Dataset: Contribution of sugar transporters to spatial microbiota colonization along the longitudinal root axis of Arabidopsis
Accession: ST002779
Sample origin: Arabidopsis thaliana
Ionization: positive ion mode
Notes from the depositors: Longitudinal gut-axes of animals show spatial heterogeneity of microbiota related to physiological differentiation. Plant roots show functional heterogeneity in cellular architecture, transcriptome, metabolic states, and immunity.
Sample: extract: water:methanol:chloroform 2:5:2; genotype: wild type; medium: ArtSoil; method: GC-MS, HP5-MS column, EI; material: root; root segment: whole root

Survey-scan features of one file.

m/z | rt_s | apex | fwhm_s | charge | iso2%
159.083 | 314 | 4.3e3 | 1 | - | -
229.069 | 314 | 2.0e4 | 1 | 1 | -
140.029 | 314 | 1.0e4 | 1 | 1 | -
103.054 | 314 | 9.9e3 | 1 | - | -
118.046 | 314 | 9.3e3 | 3 | - | -
120.061 | 314 | 8.4e3 | 1 | - | -
90.033 | 314 | 6.7e3 | 1 | - | -
143.011 | 314 | 6.6e3 | 2 | 1 | -
100.014 | 315 | 7.7e3 | 1 | - | -
176.087 | 315 | 3.3e3 | 7 | - | -
81.013 | 316 | 2.3e4 | 1 | - | -
110.019 | 316 | 2.2e4 | 2 | - | -
119.073 | 316 | 1.9e4 | 1 | - | -
60.025 | 316 | 1.8e4 | 3 | - | -
177.101 | 316 | 1.6e4 | 1 | - | -
157.055 | 316 | 1.6e4 | 1 | - | -
123.034 | 316 | 1.2e4 | 1 | - | -
61.012 | 316 | 1.2e4 | 2 | - | -
156.047 | 316 | 1.2e4 | 1 | - | -
125.029 | 316 | 1.1e4 | 1 | - | -
63.005 | 316 | 1.1e4 | 4 | - | -
96.005 | 316 | 1.0e4 | 1 | - | -
104.050 | 316 | 9.4e3 | 1 | - | -
216.061 | 316 | 8.9e3 | 1 | - | -
105.026 | 316 | 5.5e3 | 2 | - | -
87.050 | 316 | 5.2e3 | 1 | - | -
102.034 | 316 | 4.8e3 | 1 | - | -
70.020 | 316 | 4.7e3 | 2 | - | -
117.049 | 316 | 4.6e3 | 1 | - | -
120.078 | 316 | 4.3e3 | 1 | - | -
83.022 | 316 | 3.3e3 | 1 | - | -
181.076 | 316 | 3.1e3 | 1 | - | -
71.028 | 316 | 2.9e3 | 4 | - | -
72.036 | 316 | 1.8e4 | 3 | - | -
86.040 | 316 | 2.5e4 | 11 | - | -
100.008 | 317 | 4.9e3 | 7 | - | -
127.021 | 317 | 8.7e3 | 36 | - | -
150.050 | 317 | 2.9e3 | 5 | - | -
191.109 | 317 | 1.7e4 | 4 | - | -
66.019 | 317 | 7.4e3 | 4 | - | -
103.052 | 317 | 4.4e3 | 2 | - | -
192.106 | 317 | 3.4e3 | 1 | - | -
192.982 | 317 | 2.0e4 | 1 | - | -
131.034 | 317 | 1.7e4 | 2 | - | -
250.990 | 317 | 1.1e4 | 1 | 1 | 13
249.983 | 317 | 1.0e4 | 1 | - | -
124.995 | 317 | 6.0e3 | 1 | - | -
117.017 | 317 | 4.9e3 | 2 | - | -
115.001 | 317 | 4.8e3 | 1 | - | -
209.023 | 317 | 4.7e3 | 1 | - | -
102.965 | 317 | 4.6e3 | 1 | - | -
234.967 | 317 | 4.5e3 | 1 | - | -
285.042 | 317 | 4.3e3 | 1 | - | -
178.992 | 317 | 4.3e3 | 1 | - | -
202.998 | 317 | 3.5e3 | 1 | - | -
162.968 | 317 | 3.2e3 | 1 | - | -
132.044 | 317 | 3.0e3 | 2 | - | -
299.057 | 317 | 3.0e3 | 1 | - | -
133.511 | 317 | 2.9e3 | 1 | - | -
194.979 | 317 | 2.8e3 | 1 | - | -
87.044 | 317 | 2.7e3 | 2 | - | -
175.037 | 318 | 1.6e4 | 1 | - | -
189.018 | 318 | 1.4e4 | 1 | 1 | -
262.110 | 318 | 1.1e4 | 1 | - | -
224.078 | 318 | 5.8e3 | 1 | - | -
119.033 | 318 | 5.8e3 | 8 | - | -
159.112 | 318 | 4.6e3 | 1 | - | -
193.980 | 318 | 4.4e3 | 1 | - | -
118.995 | 318 | 4.0e3 | 1 | - | -
174.042 | 318 | 4.0e3 | 1 | - | -
102.999 | 318 | 3.9e3 | 1 | - | -
176.034 | 318 | 2.8e3 | 2 | - | -
126.013 | 318 | 5.7e3 | 27 | - | -
160.040 | 319 | 2.1e4 | 2 | 1 | -
131.061 | 319 | 5.8e3 | 7 | - | -
74.015 | 319 | 2.9e3 | 2 | - | -
119.072 | 322 | 3.2e3 | 1 | - | -
133.040 | 322 | 3.1e3 | 3 | - | -
132.080 | 322 | 1.7e4 | 1 | - | -
144.080 | 322 | 4.2e3 | 8 | - | -
159.104 | 323 | 3.2e3 | 6 | - | -
235.095 | 325 | 3.2e3 | 1 | 1 | 14
133.036 | 325 | 2.8e3 | 6 | - | -
117.069 | 326 | 5.1e3 | 1 | - | -
89.039 | 326 | 2.1e4 | 1 | 1 | 11
69.068 | 327 | 1.0e4 | 2 | - | -
84.091 | 327 | 4.1e3 | 1 | - | -
85.020 | 328 | 8.5e3 | 2 | - | -
98.027 | 328 | 4.5e3 | 1 | - | -
132.060 | 328 | 3.5e3 | 2 | - | -
70.014 | 328 | 3.4e3 | 2 | - | -
83.004 | 328 | 2.0e4 | 1 | - | -
131.058 | 328 | 1.8e4 | 2 | - | -
84.024 | 328 | 6.3e3 | 1 | - | -
116.050 | 330 | 1.4e4 | 1 | - | -
144.045 | 330 | 1.2e4 | 1 | 1 | -
100.054 | 330 | 6.8e3 | 1 | - | -
88.019 | 330 | 6.0e3 | 1 | - | -
129.034 | 330 | 4.1e3 | 1 | - | -
265.014 | 331 | 7.8e3 | 1 | - | -
